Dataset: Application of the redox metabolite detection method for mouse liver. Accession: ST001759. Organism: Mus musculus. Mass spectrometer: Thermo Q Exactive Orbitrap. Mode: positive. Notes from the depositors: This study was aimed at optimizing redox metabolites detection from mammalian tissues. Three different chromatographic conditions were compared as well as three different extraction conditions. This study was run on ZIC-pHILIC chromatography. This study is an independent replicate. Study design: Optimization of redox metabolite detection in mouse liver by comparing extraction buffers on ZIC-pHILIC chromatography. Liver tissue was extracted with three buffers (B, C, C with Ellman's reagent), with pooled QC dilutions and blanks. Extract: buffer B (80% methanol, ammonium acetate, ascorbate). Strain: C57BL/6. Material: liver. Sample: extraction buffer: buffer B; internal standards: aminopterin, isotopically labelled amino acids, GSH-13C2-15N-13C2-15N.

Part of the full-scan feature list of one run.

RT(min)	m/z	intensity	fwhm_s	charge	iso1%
12.08	708.488	3.1e4	13	-	-
12.08	173.154	2.3e4	31	-	-
12.08	380.337	2.2e4	15	-	-
12.08	137.096	1.8e4	15	-	-
12.12	202.069	3.0e4	26	-	-
12.12	758.220	2.9e4	18	-	-
12.12	198.906	2.7e4	18	-	-
12.12	197.009	2.5e4	11	-	-
12.12	220.133	2.5e4	11	-	-
12.12	297.960	2.4e4	18	-	-
12.12	157.122	2.2e4	33	-	-
12.15	204.123	5.2e4	24	-	-
12.15	139.112	3.7e4	127	-	-
12.15	260.880	2.9e4	28	-	-
12.15	172.097	2.9e4	18	-	-
12.15	154.086	2.8e4	15	-	-
12.15	322.992	2.7e4	24	-	-
12.15	107.070	2.7e4	42	-	-
12.15	144.102	2.6e4	22	-	-
12.15	425.287	2.3e4	11	-	-
12.15	125.038	2.3e4	13	-	-
12.15	384.967	2.2e4	13	-	-
12.15	251.070	1.9e4	9	-	-
12.19	138.055	3.9e4	22	-	-
12.19	640.044	3.5e4	9	-	-
12.19	162.113	3.4e4	11	-	-
12.19	203.053	3.0e4	15	-	-
12.19	240.096	2.7e4	26	-	-
12.19	184.181	2.6e4	15	-	-
12.19	140.959	2.5e4	46	-	-
12.19	244.191	2.4e4	33	-	-
12.19	488.300	2.4e4	15	-	-
12.19	101.060	2.2e4	20	-	-
12.19	236.113	2.2e4	13	-	-
12.19	157.028	2.0e4	15	-	-
12.23	464.081	1.6e5	15	-	-
12.23	628.066	3.1e4	9	-	-
12.23	226.904	2.8e4	50	-	-
12.23	178.123	2.5e4	33	-	-
12.23	100.024	2.2e4	15	-	-
12.23	127.075	2.1e4	15	-	-
12.23	116.107	2.0e4	11	-	-
12.23	116.002	1.8e4	18	-	-
12.26	606.084	4.5e4	15	-	-
12.26	486.063	4.2e4	13	-	-
12.26	161.092	2.4e4	13	-	-
12.26	332.005	2.4e4	24	-	-
12.26	185.117	2.3e4	15	-	-
12.26	146.081	2.2e4	15	-	-
12.30	611.184	3.9e4	85	1	64
12.30	180.159	2.9e4	15	-	-
12.30	171.959	2.0e4	9	-	-
12.30	217.107	2.0e4	13	-	-
12.30	166.064	2.0e4	11	-	-
12.30	431.384	1.9e4	11	-	-
12.30	533.387	1.8e4	15	-	-
12.34	664.462	4.7e4	74	-	-
12.34	265.180	3.6e4	136	-	-
12.34	90.091	3.5e4	28	-	-
12.34	148.025	3.0e4	68	-	-
12.34	374.063	2.5e4	9	-	-
12.34	322.910	2.3e4	9	-	-
12.34	123.117	2.2e4	20	-	-
12.34	305.268	2.1e4	13	-	-
12.34	159.138	2.0e4	24	-	-
12.34	168.138	1.8e4	15	-	-
12.37	164.067	1.1e5	405	-	-
12.37	238.898	4.4e4	57	-	-
12.37	685.204	3.5e4	9	-	-
12.37	72.081	2.7e4	22	-	-
12.37	238.180	2.4e4	15	-	-
12.37	512.415	1.9e4	15	-	-
12.37	400.305	1.8e4	11	-	-
12.37	317.149	1.7e4	26	-	-
12.41	82.014	4.0e4	201	-	-
12.41	177.091	2.6e4	83	-	-
12.41	142.086	2.4e4	20	-	-
12.41	358.980	2.4e4	22	-	-
12.41	178.903	2.3e4	11	-	-
12.41	535.265	2.2e4	28	-	-
12.44	139.018	1.6e5	9	-	-
12.44	135.080	3.1e4	31	-	-
12.44	169.086	2.2e4	22	-	-
12.44	74.094	2.2e4	9	-	-
12.44	180.904	2.1e4	13	-	-
12.44	116.107	2.1e4	22	-	-
12.44	203.223	1.7e4	13	-	-
12.48	203.956	5.7e4	138	-	-
12.48	239.932	4.0e4	90	-	-
12.48	166.107	2.8e4	20	-	-
12.48	198.113	2.8e4	24	-	-
12.48	141.066	2.6e4	18	-	-
12.48	125.096	2.6e4	20	-	-
12.48	280.162	2.4e4	68	-	-
12.48	274.994	2.2e4	15	-	-
12.48	123.080	2.1e4	13	-	-
12.48	189.149	2.0e4	9	-	-
12.52	710.076	3.6e4	11	-	-
12.52	348.070	2.5e4	13	-	-
12.52	239.128	2.1e4	22	-	-
12.52	203.053	1.9e4	9	-	-
12.55	250.188	4.5e4	138	-	-
12.55	226.159	3.3e4	28	-	-
12.55	468.389	2.8e4	13	-	-
12.55	297.058	2.6e4	11	-	-
12.55	464.144	2.6e4	33	-	-
12.55	158.118	2.5e4	26	-	-
12.55	112.087	2.1e4	15	-	-
12.59	139.018	1.7e5	24	-	-
12.59	186.912	5.5e4	61	-	-
12.59	287.221	2.9e4	20	-	-
12.59	118.068	2.5e4	37	-	-
12.59	220.920	2.2e4	11	-	-
12.59	457.158	2.0e4	9	-	-
12.59	159.157	1.8e4	9	-	-
12.63	340.267	3.6e4	129	-	-
12.63	151.112	3.5e4	103	-	-
12.63	197.009	3.3e4	77	-	-
12.63	220.133	3.0e4	26	-	-
12.63	380.337	2.9e4	28	-	-
12.63	332.005	2.3e4	9	-	-
12.63	211.169	2.1e4	11	-	-
12.63	300.201	1.9e4	9	-	-
12.66	465.377	2.9e4	28	-	-
12.66	260.880	2.5e4	15	-	-
12.66	181.122	2.4e4	13	-	-
12.66	168.138	2.3e4	13	-	-
12.66	108.044	2.2e4	9	-	-
12.66	364.136	1.9e4	11	-	-
12.66	230.140	1.9e4	11	-	-
12.70	122.060	2.3e4	13	-	-
12.70	142.939	2.0e4	13	-	-
12.74	164.128	9.1e4	35	-	-
12.74	358.980	3.1e4	11	-	-
12.74	244.191	3.0e4	18	-	-
12.74	154.086	2.9e4	20	-	-
12.74	449.366	2.9e4	11	-	-
12.74	445.119	2.7e4	20	-	-
12.74	708.487	2.6e4	28	-	-
12.74	166.098	2.5e4	11	-	-
12.74	194.175	2.4e4	24	-	-
12.74	109.101	2.4e4	20	-	-
12.74	437.345	2.4e4	18	-	-
12.74	143.107	2.4e4	26	-	-
12.74	178.123	2.4e4	11	-	-
12.74	472.339	2.1e4	13	-	-
12.74	242.907	2.0e4	20	-	-
12.74	173.154	1.9e4	13	-	-
12.74	238.180	1.9e4	13	-	-
12.77	132.102	4.6e4	55	-	-
12.77	372.066	2.9e4	31	-	-
12.77	179.064	2.5e4	13	-	-
12.77	758.219	2.0e4	15	-	-
12.77	115.075	1.9e4	9	-	-
12.77	122.097	1.9e4	9	-	-
12.81	123.117	3.3e4	26	-	-
12.81	186.149	3.1e4	66	-	-
12.81	280.105	2.9e4	31	-	-
12.85	169.086	2.6e4	33	-	-
12.85	211.169	2.4e4	11	-	-
12.85	161.092	2.2e4	11	-	-
12.85	100.024	2.0e4	22	-	-
12.85	166.065	1.8e4	9	-	-
12.88	177.061	8.1e4	20	-	-
12.88	70.065	4.0e4	22	-	-
12.88	465.377	3.6e4	20	-	-
12.88	124.059	3.1e4	99	-	-
12.88	424.363	3.0e4	35	-	-
12.88	240.096	2.8e4	46	-	-
12.88	195.059	2.1e4	18	-	-
12.88	273.960	1.8e4	15	-	-
12.92	217.054	4.5e4	20	-	-
12.92	162.113	3.1e4	9	-	-
12.92	141.066	2.4e4	35	-	-
12.92	472.339	2.3e4	9	-	-
12.92	358.980	2.1e4	9	-	-
12.92	155.118	2.1e4	9	-	-
12.92	317.000	1.8e4	11	-	-
12.96	139.018	1.6e5	20	-	-
12.96	173.165	3.7e4	42	-	-
12.96	122.084	3.4e4	24	-	-
12.96	90.091	3.3e4	20	-	-
12.96	102.091	2.8e4	77	-	-
12.96	274.944	2.8e4	39	-	-
12.96	304.299	2.6e4	9	-	-
12.96	117.102	2.5e4	11	-	-
12.96	252.123	2.4e4	11	-	-
12.96	237.169	2.3e4	33	-	-
12.96	125.096	2.3e4	31	-	-
12.96	230.140	2.3e4	9	-	-
12.99	191.139	1.4e5	24	-	-
12.99	155.079	4.9e4	22	-	-
12.99	221.111	4.5e4	22	-	-
12.99	170.118	4.2e4	39	-	-
12.99	526.431	3.6e4	234	-	-
12.99	570.457	3.2e4	13	-	-
12.99	190.050	3.0e4	55	-	-
12.99	123.117	2.7e4	11	-	-
12.99	154.086	2.6e4	24	-	-
12.99	142.086	2.5e4	20	-	-
12.99	238.180	2.3e4	9	-	-
12.99	166.107	2.2e4	26	-	-
12.99	362.211	2.1e4	13	-	-
12.99	230.175	1.9e4	9	-	-
12.99	116.107	1.8e4	13	-	-
13.03	140.108	5.3e4	24	-	-
13.03	421.321	3.1e4	107	-	-
13.03	287.221	2.5e4	26	-	-
13.03	260.912	2.4e4	46	-	-
13.03	195.088	2.3e4	13	-	-
13.03	226.904	1.8e4	11	-	-
13.07	168.123	3.4e4	129	-	-
13.07	312.167	2.9e4	64	-	-
13.07	101.060	2.8e4	53	-	-
13.07	244.191	2.4e4	9	-	-
13.07	127.112	1.9e4	9	-	-
13.10	198.113	3.2e4	46	-	-
13.10	488.300	2.8e4	15	-	-
13.10	374.063	2.7e4	22	-	-
13.10	125.038	2.5e4	33	-	-
13.10	72.081	2.3e4	50	-	-
13.10	203.223	2.2e4	18	-	-
13.10	106.086	2.1e4	13	-	-
13.10	226.097	1.9e4	11	-	-
13.14	521.381	3.1e4	68	-	-
13.14	108.044	3.1e4	22	-	-
13.14	194.175	2.7e4	13	-	-
13.14	380.337	2.6e4	11	-	-
13.14	226.159	2.6e4	9	-	-
13.14	178.123	2.5e4	28	-	-
13.14	535.265	2.5e4	18	-	-
13.14	261.121	2.4e4	13	-	-
13.14	408.272	2.4e4	26	-	-
13.14	250.891	2.2e4	9	-	-
13.14	180.159	2.2e4	44	-	-
13.14	464.144	2.1e4	20	-	-
13.17	236.113	2.5e4	26	-	-
13.17	107.070	2.5e4	13	-	-
13.17	185.117	2.4e4	50	-	-
13.21	140.959	3.0e4	42	-	-
13.21	211.169	2.4e4	18	-	-
13.25	292.202	6.1e4	179	-	-
13.25	218.895	3.0e4	437	-	-
13.25	369.249	2.6e4	9	-	-
13.25	135.080	2.4e4	42	-	-
13.25	212.164	2.2e4	24	-	-
13.25	340.882	1.8e4	9	-	-
13.25	203.007	1.8e4	18	-	-
13.28	189.135	5.1e4	31	-	-
13.28	122.060	2.4e4	9	-	-
13.28	166.107	2.4e4	24	-	-
13.28	219.983	2.3e4	11	-	-
13.28	226.904	2.2e4	42	-	-
13.28	213.185	2.2e4	9	-	-
13.28	322.910	2.0e4	22	-	-
13.28	146.081	1.7e4	9	-	-
13.32	201.087	3.1e4	64	-	-
13.32	171.959	3.0e4	26	-	-
13.32	127.075	2.7e4	72	-	-
13.32	257.967	2.5e4	13	-	-
13.32	758.220	2.2e4	26	-	-
13.32	191.128	1.8e4	9	-	-
13.32	163.112	1.7e4	11	-	-
13.36	144.102	5.6e4	28	-	-
13.36	137.984	5.4e4	175	-	-
13.36	220.920	4.3e4	22	-	-
13.36	250.188	3.1e4	33	-	-
13.36	220.177	2.4e4	15	-	-
13.36	195.088	2.4e4	20	-	-
13.36	445.119	2.4e4	18	-	-
13.36	280.983	2.2e4	15	-	-
13.36	111.117	1.8e4	11	-	-
13.36	90.055	1.8e4	15	-	-
13.39	236.897	4.7e4	308	-	-
13.39	244.933	3.2e4	210	-	-
13.39	327.078	3.0e4	50	-	-
13.39	162.132	2.9e4	15	-	-
13.39	141.066	2.9e4	31	-	-
13.39	166.098	2.5e4	31	-	-
13.39	277.179	2.4e4	26	-	-
13.39	570.457	2.4e4	13	-	-
13.39	179.128	2.3e4	24	-	-
13.39	230.140	2.2e4	13	-	-
13.43	139.018	1.7e5	35	-	-
13.43	357.249	5.2e4	33	-	-
13.43	177.091	3.2e4	28	-	-
13.43	332.999	2.1e4	20	-	-
13.43	226.097	2.1e4	13	-	-
13.43	131.086	2.0e4	13	-	-
13.43	225.196	2.0e4	11	-	-
13.43	150.091	1.8e4	9	-	-
13.47	380.241	4.5e4	63	-	-
13.47	220.133	3.1e4	15	-	-
13.47	351.937	2.9e4	31	-	-
13.47	488.300	2.9e4	9	-	-
13.47	415.042	2.9e4	33	-	-
13.47	142.086	2.3e4	20	-	-
13.47	211.169	2.2e4	9	-	-
13.47	173.154	1.9e4	11	-	-
13.47	266.914	1.9e4	18	-	-
13.47	153.127	1.8e4	9	-	-
13.47	220.199	1.8e4	9	-	-
13.50	448.290	3.7e4	54	-	-
13.50	178.131	3.4e4	20	-	-
13.50	125.096	2.9e4	26	-	-
13.50	186.185	2.5e4	39	-	-
13.50	758.219	2.4e4	18	-	-
13.50	109.101	2.3e4	11	-	-
13.50	157.086	1.8e4	15	-	-
13.50	223.064	1.7e4	13	-	-
13.54	136.950	1.4e5	469	-	-
13.54	203.223	2.0e4	18	-	-
13.58	98.984	4.3e4	116	-	-
13.58	123.080	2.9e4	24	-	-
13.58	139.112	2.8e4	28	-	-
13.58	173.165	2.5e4	58	-	-
13.58	322.909	2.5e4	9	-	-
13.58	214.180	2.4e4	26	-	-
13.58	250.051	2.1e4	15	-	-
13.61	403.305	4.1e4	113	-	-
13.61	557.246	3.5e4	114	-	-
13.61	493.350	3.2e4	74	-	-
13.61	476.394	2.9e4	9	-	-
13.61	125.038	2.8e4	18	-	-
13.61	327.253	2.7e4	18	-	-
13.61	257.967	2.5e4	9	-	-
13.61	240.096	2.4e4	13	-	-
13.61	160.181	2.4e4	20	-	-
13.61	107.070	2.4e4	22	-	-
13.61	317.149	2.2e4	13	-	-
13.61	96.044	2.1e4	11	-	-
13.61	362.211	2.1e4	15	-	-
13.61	156.102	1.8e4	9	-	-
13.65	186.149	3.0e4	56	-	-
13.65	280.105	2.7e4	48	-	-
13.65	154.086	2.5e4	22	-	-
13.65	374.063	2.3e4	15	-	-
13.65	372.066	2.3e4	11	-	-
13.65	212.165	2.1e4	11	-	-
13.65	222.113	2.0e4	9	-	-
13.69	274.910	4.6e4	123	-	-
13.69	220.133	2.7e4	18	-	-
13.69	169.086	2.5e4	26	-	-
13.69	185.117	2.2e4	18	-	-
13.69	211.952	2.2e4	11	-	-
13.69	124.041	1.9e4	13	-	-
13.69	340.882	1.7e4	15	-	-
13.72	100.024	3.1e4	24	-	-
13.72	350.326	3.1e4	31	-	-
13.72	198.113	3.0e4	34	-	-
13.72	404.175	2.9e4	33	-	-
13.72	444.331	2.8e4	20	-	-
13.72	612.181	2.5e4	20	-	-
13.72	424.363	2.4e4	37	-	-
13.72	157.122	2.2e4	11	-	-
13.72	325.160	2.1e4	13	-	-
13.72	122.096	2.0e4	9	-	-
13.76	204.087	3.5e4	39	-	-
13.76	148.025	3.0e4	11	-	-
13.76	197.009	2.9e4	49	-	-
13.76	457.158	2.3e4	35	-	-
13.76	178.123	2.3e4	20	-	-
13.76	570.457	2.0e4	11	-	-
13.80	195.088	2.4e4	20	-	-
13.80	220.920	2.3e4	18	-	-
13.80	201.087	2.0e4	9	-	-
13.83	157.170	4.7e4	56	-	-
13.83	113.107	3.1e4	9	-	-
13.83	261.121	3.1e4	36	-	-
13.83	188.129	3.0e4	15	-	-
13.83	252.123	2.6e4	32	-	-
13.87	714.893	4.8e4	7	-	-
13.87	465.376	2.7e4	11	-	-
13.87	208.118	2.6e4	11	-	-
13.90	139.018	1.6e5	14	-	-
13.90	327.078	2.8e4	143	-	-
13.90	122.060	2.6e4	13	-	-
13.90	521.381	2.6e4	13	-	-
13.90	157.029	2.3e4	21	-	-
13.90	211.952	2.0e4	11	-	-
13.94	194.175	2.7e4	31	-	-
13.94	251.047	2.5e4	27	-	-
13.94	215.103	2.1e4	26	-	-
13.94	374.063	1.9e4	9	-	-
13.94	332.005	1.8e4	17	-	-
13.98	779.518	3.3e4	10	-	-
13.98	127.112	2.2e4	40	-	-
13.98	166.098	2.1e4	58	-	-
13.98	237.169	1.8e4	13	-	-
14.01	424.363	2.5e4	13	-	-
14.01	280.162	2.0e4	8	-	-
14.01	460.269	1.7e4	17	-	-
14.04	125.038	3.0e4	23	-	-
14.04	157.122	2.6e4	50	-	-
14.04	159.065	2.1e4	10	-	-
14.06	160.076	1.3e5	62	-	-
14.06	266.079	5.6e4	26	-	-
14.06	226.086	4.7e4	22	-	-
14.06	312.167	2.8e4	42	-	-
14.06	758.219	2.6e4	31	-	-
